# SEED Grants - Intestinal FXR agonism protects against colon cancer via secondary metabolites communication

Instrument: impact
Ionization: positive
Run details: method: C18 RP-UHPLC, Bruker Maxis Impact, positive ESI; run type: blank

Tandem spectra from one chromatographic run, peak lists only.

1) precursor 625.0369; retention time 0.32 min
m/z | intensidad
:--- | :---
622.0289 | 10000
623.0317 | 3665
540.0060 | 1432
477.9920 | 511
558.0169 | 502
541.0095 | 482

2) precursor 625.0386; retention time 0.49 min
m/z | intensidad
:--- | :---
622.0289 | 10000
623.0322 | 3528
540.0070 | 1406
477.9893 | 564
558.0181 | 475

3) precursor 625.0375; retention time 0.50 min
m/z | intensidad
:--- | :---
622.0290 | 10000
623.0315 | 3787
540.0068 | 1525
477.9908 | 529
558.0153 | 481
393.9713 | 466
541.0082 | 436

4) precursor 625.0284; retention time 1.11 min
m/z | intensidad
:--- | :---
622.0289 | 10000
623.0319 | 3157
540.0063 | 1542
477.9892 | 598
558.0151 | 454
475.9946 | 409

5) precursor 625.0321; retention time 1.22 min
m/z | intensidad
:--- | :---
622.0286 | 10000
623.0321 | 3237
540.0048 | 1459
477.9902 | 495

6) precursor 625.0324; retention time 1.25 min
m/z | intensidad
:--- | :---
622.0291 | 10000
623.0320 | 3379
540.0064 | 1346
558.0157 | 683
477.9887 | 656
541.0066 | 465
393.9699 | 445

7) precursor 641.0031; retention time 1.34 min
m/z | intensidad
:--- | :---
602.0275 | 10000
640.9977 | 4504
205.0526 | 3315
375.0294 | 2832
430.8226 | 2805
333.0440 | 2690
331.2087 | 2493
454.9010 | 2351
526.8040 | 2351
604.0229 | 2238

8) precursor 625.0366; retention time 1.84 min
m/z | intensidad
:--- | :---
622.0292 | 10000
623.0308 | 3477
540.0074 | 1469
477.9892 | 594
393.9692 | 445
541.0101 | 409
558.0136 | 403

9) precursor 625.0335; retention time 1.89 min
m/z | intensidad
:--- | :---
622.0284 | 10000
623.0328 | 3132
540.0060 | 1549
477.9889 | 574
558.0159 | 462
475.9923 | 429
393.9704 | 414
541.0092 | 407

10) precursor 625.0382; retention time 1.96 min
m/z | intensidad
:--- | :---
622.0288 | 10000
623.0312 | 3235
540.0056 | 1643
477.9885 | 812
558.0153 | 489
475.9948 | 472
393.9695 | 471

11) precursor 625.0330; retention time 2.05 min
m/z | intensidad
:--- | :---
622.0286 | 10000
623.0320 | 3057
540.0051 | 1342
477.9895 | 592
558.0172 | 482

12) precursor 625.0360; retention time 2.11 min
m/z | intensidad
:--- | :---
622.0284 | 10000
623.0319 | 3276
540.0057 | 1484
558.0161 | 542
477.9910 | 473
455.9858 | 445

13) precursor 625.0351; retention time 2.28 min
m/z | intensidad
:--- | :---
622.0286 | 10000
623.0314 | 3352
540.0065 | 1364
477.9900 | 678
558.0164 | 558
455.9882 | 405

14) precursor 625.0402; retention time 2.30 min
m/z | intensidad
:--- | :---
622.0292 | 10000
623.0322 | 3364
540.0038 | 1327
477.9883 | 620
541.0113 | 526
558.0145 | 499

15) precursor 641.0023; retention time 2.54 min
m/z | intensidad
:--- | :---
602.0285 | 10000
603.0350 | 3914
380.8520 | 3071
637.9720 | 3071
314.9412 | 2827
520.7983 | 2798
589.8082 | 2798
478.8212 | 2744
383.0700 | 2690
432.9517 | 2500
191.0660 | 2445
319.0142 | 2445
520.9570 | 2391
442.9119 | 2283
308.0720 | 2228
351.9604 | 2174
390.9803 | 2174
506.0797 | 2174

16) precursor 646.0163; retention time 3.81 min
m/z | intensidad
:--- | :---
333.0637 | 10000
644.0048 | 3113
334.0658 | 1581
337.1057 | 1541
412.1416 | 559
336.0618 | 486
435.0572 | 405

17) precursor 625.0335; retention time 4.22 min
m/z | intensidad
:--- | :---
622.0292 | 10000
623.0310 | 3079
540.0055 | 1493
558.0175 | 458
477.9888 | 430
541.0067 | 423

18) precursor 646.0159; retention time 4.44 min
m/z | intensidad
:--- | :---
644.0055 | 10000
602.0309 | 1007
334.9389 | 717
237.1118 | 705
449.8103 | 661
433.2755 | 642
323.0274 | 585
365.1408 | 585
127.0296 | 579
638.8383 | 566
283.0482 | 560
309.9550 | 560
285.1288 | 547
263.9761 | 541
536.2805 | 535
228.9762 | 504
465.9682 | 504
479.1621 | 497

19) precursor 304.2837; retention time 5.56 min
m/z | intensidad
:--- | :---
256.2615 | 10000
257.2657 | 3914
304.2855 | 2446
158.0670 | 1080
246.1226 | 743
204.0242 | 737
219.0557 | 724
197.0457 | 699
187.1416 | 686
117.0325 | 680
243.1000 | 667
88.0758 | 623
149.0129 | 604
232.9320 | 553
287.2133 | 534
204.1056 | 521
277.1340 | 515
163.0599 | 508

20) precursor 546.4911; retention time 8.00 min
m/z | intensidad
:--- | :---
546.4907 | 10000
528.4794 | 2993
529.4718 | 1279
285.8598 | 921
109.0991 | 915
149.1531 | 824
445.7107 | 770
337.1066 | 764
451.2784 | 751
165.1704 | 697
305.2366 | 637
110.0976 | 618
203.1787 | 618
283.8736 | 618
484.7587 | 600
135.1082 | 594
298.3476 | 570
177.1619 | 551

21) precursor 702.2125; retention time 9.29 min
m/z | intensidad
:--- | :---
355.0696 | 10000
359.0270 | 6758
299.0626 | 5386
223.0618 | 4727
285.0122 | 3738
356.0709 | 3057
371.1005 | 2164
429.0901 | 1936
373.0969 | 1903
300.0636 | 1882
357.0710 | 1853
281.0521 | 1764
225.0410 | 1584
303.0166 | 1534
361.0214 | 1448
167.0559 | 1237
297.0800 | 1204
360.0251 | 1104

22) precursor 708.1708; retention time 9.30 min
m/z | intensidad
:--- | :---
708.1663 | 10000
299.0558 | 1693
356.0698 | 1654
225.0497 | 1206
301.0579 | 868
361.0275 | 762
373.0818 | 743
360.0415 | 728
289.0013 | 723
371.1162 | 719
357.0660 | 637
133.0511 | 632
284.8122 | 627
224.0661 | 622
343.0209 | 593
304.0209 | 574
207.9597 | 545
355.0749 | 521

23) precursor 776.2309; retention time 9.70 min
m/z | intensidad
:--- | :---
355.0705 | 10000
299.0612 | 8867
359.0284 | 5664
223.0644 | 4463
356.0708 | 3792
371.1000 | 3083
373.0777 | 3040
167.0535 | 2998
285.0113 | 2749
429.0929 | 2079
357.0663 | 1853
225.0412 | 1818
360.0271 | 1771
300.0575 | 1730
297.0837 | 1644
341.0148 | 1562
281.0471 | 1508
239.0951 | 1337

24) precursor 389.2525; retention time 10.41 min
m/z | intensidad
:--- | :---
389.2512 | 10000
387.2333 | 1860
387.2681 | 1129
149.0365 | 645
186.0409 | 599
176.0605 | 570
135.0009 | 530
235.1083 | 472
290.1664 | 461
349.2736 | 449

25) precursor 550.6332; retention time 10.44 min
m/z | intensidad
:--- | :---
550.6312 | 10000
162.0513 | 395
189.0185 | 360
184.8886 | 350
185.8868 | 346
170.0301 | 343
268.8330 | 312
151.1122 | 308
307.7946 | 301
171.1333 | 298
217.0762 | 298
267.0165 | 294
156.9165 | 287
532.5208 | 287
284.8293 | 284
197.0469 | 281
488.3458 | 277
300.7920 | 274

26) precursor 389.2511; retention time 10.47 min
m/z | intensidad
:--- | :---
389.2499 | 10000
387.2332 | 2046
162.9983 | 684
151.9852 | 678
231.9100 | 652
132.9887 | 626
185.8857 | 620
350.1616 | 575
107.9680 | 549
151.0837 | 497

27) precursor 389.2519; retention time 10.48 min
m/z | intensidad
:--- | :---
389.2491 | 10000
387.2329 | 1868
387.2669 | 1417
153.1059 | 637
340.3620 | 637
184.8934 | 619
124.0745 | 576
213.1066 | 576
284.8186 | 565
341.1912 | 553
346.2039 | 553
285.8073 | 529
371.2332 | 498
150.0784 | 480
160.0306 | 475

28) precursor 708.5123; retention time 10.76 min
m/z | intensidad
:--- | :---
551.3292 | 10000
607.3931 | 7832
495.2652 | 6689
663.4517 | 4783
608.3940 | 3875
552.3320 | 3096
496.2686 | 2448
664.4572 | 2308
439.2067 | 1051
665.4603 | 725
553.3373 | 585
609.3957 | 500

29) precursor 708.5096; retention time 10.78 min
m/z | intensidad
:--- | :---
495.2661 | 10000
551.3278 | 9878
607.3899 | 8652
663.4579 | 4907
608.3928 | 4421
496.2632 | 2440
552.3379 | 2096
439.2025 | 2026
664.4533 | 1705
440.2054 | 692
553.3378 | 660
497.2715 | 609
383.1461 | 445
665.4611 | 426

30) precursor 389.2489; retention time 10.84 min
m/z | intensidad
:--- | :---
389.2498 | 10000
387.2705 | 2744
387.2329 | 2429
114.9609 | 601
137.0952 | 601
318.9979 | 550
295.1789 | 544
203.0655 | 538
217.0817 | 487

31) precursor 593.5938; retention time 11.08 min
m/z | intensidad
:--- | :---
310.3080 | 10000
327.3323 | 1639
309.3280 | 1539
311.3190 | 1036
328.3439 | 952
327.3676 | 809
370.1792 | 714
241.0836 | 667
118.0955 | 592
80.9516 | 571
176.9981 | 460
309.3731 | 460
256.8114 | 455
428.0258 | 444
255.0907 | 413
336.0475 | 413

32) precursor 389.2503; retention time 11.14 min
m/z | intensidad
:--- | :---
389.2506 | 10000
387.2326 | 2134
387.2744 | 1052
215.1247 | 857
222.0441 | 626
157.0633 | 597
228.0456 | 597
115.9655 | 562
138.9095 | 461

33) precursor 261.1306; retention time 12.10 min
m/z | intensidad
:--- | :---
261.1307 | 10000
162.0623 | 1075
134.0965 | 992
245.1586 | 701
120.0850 | 681
184.0883 | 629
95.0851 | 603
176.0977 | 598
174.1044 | 587
189.0975 | 566
220.1597 | 530
173.0928 | 509
199.0961 | 499
190.1076 | 493
183.0913 | 488
109.0770 | 483
209.8888 | 483
161.1015 | 468

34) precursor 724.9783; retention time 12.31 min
m/z | intensidad
:--- | :---
701.9599 | 10000
703.9600 | 4907
683.9509 | 2527
702.9648 | 1578
681.9558 | 1290
711.9569 | 1160
582.0219 | 1105
724.9699 | 737
602.0239 | 620
685.9564 | 615
704.9735 | 568
713.9630 | 546
684.9555 | 450

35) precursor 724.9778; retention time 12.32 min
m/z | intensidad
:--- | :---
701.9616 | 10000
703.9602 | 4465
683.9528 | 2095
711.9572 | 1699
702.9670 | 1544
582.0158 | 1299
681.9501 | 1177
713.9528 | 753
704.9592 | 581
602.0278 | 577
724.9769 | 493
663.9452 | 460
685.9643 | 421

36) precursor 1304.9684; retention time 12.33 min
m/z | intensidad
:--- | :---
701.9622 | 10000
703.9589 | 4250
1304.9731 | 1816
683.9456 | 1697
702.9661 | 1041
711.9607 | 972
685.9462 | 572
704.9580 | 548

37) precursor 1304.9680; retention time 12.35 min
m/z | intensidad
:--- | :---
701.9615 | 10000
703.9595 | 4131
683.9519 | 1514
702.9623 | 1444
1304.9727 | 1337
711.9626 | 897
685.9513 | 591
704.9621 | 548
681.9527 | 505
